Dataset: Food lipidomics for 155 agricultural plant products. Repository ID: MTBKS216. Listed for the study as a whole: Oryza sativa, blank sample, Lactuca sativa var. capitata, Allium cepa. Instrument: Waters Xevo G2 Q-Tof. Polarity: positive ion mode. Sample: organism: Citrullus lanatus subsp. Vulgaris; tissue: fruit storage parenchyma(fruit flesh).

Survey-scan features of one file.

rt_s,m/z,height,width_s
421,151.127,6.7e2,2
421,279.159,4.4e2,5
421,1060.810,3.6e2,2
421,784.572,3.2e2,2
421,156.137,4.0e2,2
421,553.444,4.3e2,4
421,871.563,4.1e2,2
421,830.663,3.0e2,3
422,848.281,1.0e3,2
422,552.440,4.5e2,5
422,788.599,3.4e2,4
422,251.182,3.0e2,3
422,338.339,6.6e2,3
422,552.407,5.5e2,1
422,886.722,5.2e2,3
422,450.358,3.2e2,5
422,167.038,6.3e2,2
422,831.652,3.3e2,2
422,758.564,3.1e2,2
423,738.657,4.6e2,2
423,553.435,3.8e2,2
423,787.611,3.6e2,3
423,181.125,3.5e2,2
423,912.774,3.0e2,2
423,782.566,2.9e2,4
424,427.372,5.2e2,3
424,786.625,4.0e2,2
424,655.527,3.3e2,2
424,1465.011,3.3e2,3
424,1467.005,5.7e2,3
424,167.034,3.7e2,7
425,873.694,5.7e2,2
425,125.107,3.0e2,3
425,894.692,7.7e2,2
425,151.124,5.4e2,5
425,199.171,4.8e2,3
425,886.750,6.2e2,3
425,392.280,3.7e2,2
425,171.134,6.1e2,2
425,688.485,5.0e2,2
425,553.444,4.6e2,2
425,190.966,3.6e2,3
426,207.163,3.2e2,2
426,198.157,2.9e2,4
426,596.495,7.3e2,3
426,916.797,5.6e2,2
426,787.622,3.1e2,2
426,392.293,5.2e2,2
426,156.136,4.1e2,2
426,894.735,4.0e2,2
426,785.594,3.4e2,4
426,864.708,3.2e2,2
426,596.477,8.3e2,4
426,655.535,5.2e2,3
427,928.748,3.9e2,5
427,538.451,3.9e2,3
427,924.763,3.8e2,3
427,903.531,8.1e2,2
427,183.150,7.2e2,6
427,1468.018,6.8e2,7
427,169.139,5.4e2,2
427,1054.856,5.0e2,3
427,710.659,4.0e2,2
427,226.181,3.4e2,2
427,169.097,3.3e2,2
427,873.714,6.1e2,2
428,888.765,1.1e3,5
428,139.120,6.3e2,6
428,199.168,4.7e2,2
428,656.549,4.6e2,3
428,890.779,3.0e2,2
428,209.081,3.4e2,17
428,784.585,3.2e2,11
428,111.093,3.0e2,10
428,840.687,9.7e2,3
428,427.379,6.4e2,13
428,155.120,6.0e2,6
428,817.618,4.2e2,2
428,450.361,3.3e2,3
428,872.664,3.0e2,3
428,787.606,2.9e2,2
428,581.478,4.1e2,3
429,903.518,9.6e2,2
429,1467.007,7.5e2,2
429,698.573,6.0e2,2
429,688.496,4.6e2,1
429,171.149,8.5e2,6
429,197.082,6.7e2,4
429,817.597,3.6e2,4
429,882.698,6.0e2,4
429,114.094,5.2e2,2
429,826.644,3.8e2,2
429,888.783,3.3e2,2
429,534.420,1.0e3,7
429,151.121,5.6e2,3
429,808.668,5.2e2,2
429,170.154,3.4e2,6
429,1472.002,3.2e2,2
430,149.929,1.1e3,5
430,749.624,9.1e2,3
430,1466.999,5.5e2,4
430,139.124,5.0e2,7
430,301.224,3.5e2,4
430,125.108,4.4e2,12
430,199.171,3.4e2,4
430,183.149,7.0e2,3
430,155.116,6.0e2,8
430,301.218,4.3e2,6
430,984.784,3.2e2,2
431,553.430,7.5e2,5
431,893.717,5.0e2,10
431,392.279,4.7e2,7
431,690.503,3.9e2,6
432,1006.812,5.0e2,4
432,552.433,3.1e2,6
432,946.770,2.9e2,4
432,895.684,6.9e2,5
432,190.961,5.2e2,6
432,1469.051,5.0e2,4
432,919.781,3.9e2,6
433,581.438,6.7e2,6
433,537.380,3.6e2,6
434,183.145,5.2e2,6
434,114.089,4.0e2,6
435,156.139,6.1e2,6
435,427.370,5.9e2,10
435,444.384,5.3e2,6
435,553.449,9.7e2,7
435,581.421,5.0e2,9
435,573.409,3.6e2,10
435,167.033,3.2e2,5
436,596.493,7.2e2,4
436,139.118,5.2e2,9
436,581.454,4.8e2,8
436,444.373,6.6e2,6
436,155.122,3.0e2,3
437,195.124,5.1e2,7
437,137.107,3.9e2,11
438,786.592,5.1e2,9
438,450.356,4.3e2,9
438,758.570,3.4e2,11
438,650.404,3.0e2,6
438,760.593,4.4e2,6
438,1467.012,3.5e2,5
439,544.497,1.0e3,7
439,190.957,7.0e2,15
439,886.729,5.1e2,7
440,207.159,7.3e2,8
440,534.420,6.6e2,8
440,981.293,5.5e2,6
440,237.118,5.4e2,7
440,392.288,4.7e2,10
440,301.219,3.2e2,6
442,900.749,5.5e2,7
442,338.322,3.7e2,8
442,142.122,8.2e2,10
442,151.124,5.5e2,35
442,149.028,5.3e2,8
443,183.150,6.4e2,14
443,908.757,4.1e2,5
443,868.736,3.9e2,7
444,753.706,3.7e2,7
445,279.162,7.3e2,10
445,1469.021,4.9e2,9
445,922.315,1.0e3,5
445,427.377,5.3e2,11
445,167.035,4.6e2,8
445,1181.772,3.8e2,3
445,914.778,3.6e2,6
445,267.206,3.4e2,13
445,752.666,3.3e2,10
445,207.170,3.3e2,4
445,450.347,3.2e2,9
446,392.284,6.4e2,11
447,203.180,5.1e2,10
447,455.367,4.4e2,5
447,788.613,4.2e2,5
447,962.797,3.7e2,7
447,573.399,3.1e2,5
447,752.754,3.1e2,5
448,897.699,7.0e2,6
448,125.106,5.9e2,8
448,338.345,3.8e2,11
448,147.933,1.1e3,11
448,1008.813,1.0e3,4
448,444.378,9.1e2,7
448,936.801,8.4e2,6
448,640.479,6.3e2,7
448,740.678,5.7e2,13
448,551.422,5.2e2,10
448,786.580,4.9e2,8
448,641.495,4.0e2,3
448,782.563,3.1e2,7
449,445.379,1.1e3,6
449,1180.796,6.6e2,7
449,413.318,5.9e2,5
449,597.416,5.8e2,7
449,758.570,4.8e2,7
449,467.365,4.5e2,9
449,594.472,4.4e2,6
449,629.484,3.0e2,8
450,149.931,8.3e2,9
450,684.370,8.2e2,11
450,704.617,4.3e2,4
450,786.596,3.7e2,9
450,687.379,3.5e2,7
450,741.669,3.3e2,9
450,552.432,3.2e2,6
451,572.450,9.4e2,7
451,612.482,8.2e2,9
451,536.361,4.6e2,14
451,301.224,3.7e2,5
452,569.441,9.6e2,8
452,611.480,6.2e2,10
452,854.747,5.4e2,4
452,778.692,4.6e2,8
452,139.121,4.4e2,5
452,155.122,3.7e2,12
452,207.161,3.2e2,5
452,917.800,9.0e2,3
452,171.146,7.5e2,9
453,445.386,6.8e2,3
453,427.365,6.2e2,2
453,599.456,3.7e2,9
453,333.256,3.5e2,5
453,209.132,3.5e2,11
453,787.605,3.2e2,9
453,1472.032,3.0e2,6
454,880.733,9.5e2,6
454,916.785,7.4e2,7
454,301.211,4.7e2,10
454,611.497,4.7e2,2
454,880.767,4.1e2,5
454,842.727,3.4e2,4
454,760.578,5.4e2,5
454,167.030,4.4e2,4
455,654.527,3.4e2,8
455,597.484,3.1e2,5
456,766.695,1.0e3,7
456,171.153,6.8e2,10
457,569.418,3.9e2,5
457,614.514,3.6e2,8
457,842.714,3.0e2,5
457,137.107,4.9e2,4
457,714.499,4.3e2,2
458,948.767,9.1e2,4
458,571.396,6.1e2,9
458,155.119,4.6e2,6
458,445.373,4.4e2,8
458,574.410,4.1e2,6
458,267.213,3.6e2,4
458,570.425,3.4e2,4
458,572.422,7.0e2,4
460,147.928,5.3e2,10
460,949.761,4.9e2,4
460,780.701,4.3e2,4
460,444.383,7.7e2,3
460,539.436,5.9e2,3
461,792.704,6.3e2,12
461,149.020,8.0e2,5
461,612.480,3.5e2,4
462,1056.293,4.6e2,6
463,755.693,6.8e2,13
463,1054.301,4.0e2,3
463,450.359,3.1e2,5
464,780.714,1.1e3,7
464,950.775,6.5e2,7
464,915.663,5.4e2,7
464,613.484,4.4e2,10
464,871.723,4.4e2,7
464,114.091,3.8e2,11
465,139.122,8.4e2,9
465,965.816,7.8e2,9
465,1024.846,7.1e2,7
465,1012.839,4.4e2,6
465,950.826,4.2e2,8
465,199.162,3.2e2,8
466,1010.827,1.1e3,7
466,915.696,8.9e2,8
466,149.934,8.6e2,14
466,760.584,4.1e2,12
466,156.140,3.5e2,6
467,924.795,9.3e2,6
467,952.791,4.8e2,8
467,921.760,4.1e2,5
467,156.137,3.6e2,15
468,857.744,5.9e2,7
468,997.328,4.2e2,8
468,752.712,3.4e2,5
469,539.457,6.8e2,5
469,818.707,5.8e2,3
469,427.377,5.4e2,7
469,142.121,4.5e2,15
470,571.411,5.2e2,8
470,338.338,3.9e2,10
470,706.648,8.4e2,11
470,882.773,7.9e2,5
470,251.184,3.4e2,11
471,809.719,1.1e3,8
471,806.721,8.6e2,7
471,171.146,6.5e2,12
471,279.160,4.1e2,12
471,444.366,3.3e2,7
472,781.709,6.2e2,13
472,570.433,5.6e2,3
472,782.693,3.3e2,5
473,794.683,7.5e2,10
473,427.372,7.0e2,12
473,882.727,5.2e2,8
473,707.667,4.2e2,4
473,571.403,3.6e2,12
473,942.815,2.9e2,9
473,749.626,7.3e2,5
473,301.219,6.2e2,7
473,844.704,4.2e2,5
474,844.759,4.1e2,9
474,167.036,3.3e2,24
475,811.751,3.8e2,5
475,198.154,3.2e2,5
476,806.711,7.8e2,8
476,951.762,5.1e2,7
476,810.752,4.5e2,10
476,992.818,4.1e2,6
476,171.154,3.9e2,8
476,449.341,3.2e2,9
476,553.433,6.0e2,7
476,167.029,4.8e2,11
476,835.747,4.1e2,6
477,142.127,5.0e2,3
477,219.174,2.9e2,5
478,884.749,7.0e2,5
478,151.121,6.9e2,9
478,409.381,6.1e2,3
478,450.360,4.6e2,7
479,875.708,8.4e2,7
479,986.828,7.2e2,5
479,950.812,6.8e2,4
479,914.808,6.5e2,4
479,444.372,3.5e2,9
479,891.682,3.2e2,4
479,1000.863,2.9e2,7
480,149.024,7.9e2,6
480,970.791,6.1e2,6
481,1026.865,1.1e3,5
481,953.807,5.4e2,7
481,949.764,4.5e2,7
481,919.715,3.6e2,6
482,947.766,1.0e3,6
482,1026.843,7.4e2,8
482,897.652,6.7e2,5
482,948.788,4.1e2,7
483,858.746,8.7e2,4
483,952.783,5.5e2,10
483,918.704,8.5e2,6
483,1026.886,5.2e2,7
483,151.124,5.0e2,8
483,941.821,4.7e2,5
483,207.159,4.0e2,7
484,147.930,9.4e2,13
484,789.629,4.2e2,6
484,1027.851,3.6e2,4
485,832.714,3.9e2,7
485,886.764,3.7e2,4
486,279.160,8.0e2,3
486,783.712,6.7e2,4
486,658.609,5.2e2,4
486,199.173,4.7e2,5
486,688.494,4.6e2,5
486,427.381,4.3e2,2
486,850.787,3.6e2,4
486,900.795,3.2e2,5
487,139.125,5.3e2,8
487,658.616,4.0e2,5
487,823.755,7.1e2,6
487,822.756,5.2e2,3
487,923.780,4.3e2,12
487,139.120,3.9e2,5
487,846.766,4.1e2,1
487,450.354,3.5e2,5
487,183.148,6.6e2,3
487,699.630,4.1e2,3
487,922.776,3.5e2,3
488,190.950,9.2e2,2
488,1012.869,5.4e2,2
488,858.746,4.3e2,1
488,114.089,4.1e2,4
488,825.776,3.6e2,4
488,797.735,3.6e2,2
488,890.768,3.4e2,2
488,861.759,4.6e2,2
488,158.152,3.0e2,2
488,862.785,5.7e2,4
488,927.828,3.6e2,6
488,847.759,4.7e2,2
488,821.770,3.7e2,2
489,1068.361,8.2e2,1
489,1070.355,9.3e2,4
489,796.735,6.8e2,3
489,156.138,3.8e2,3
489,1071.342,6.7e2,3
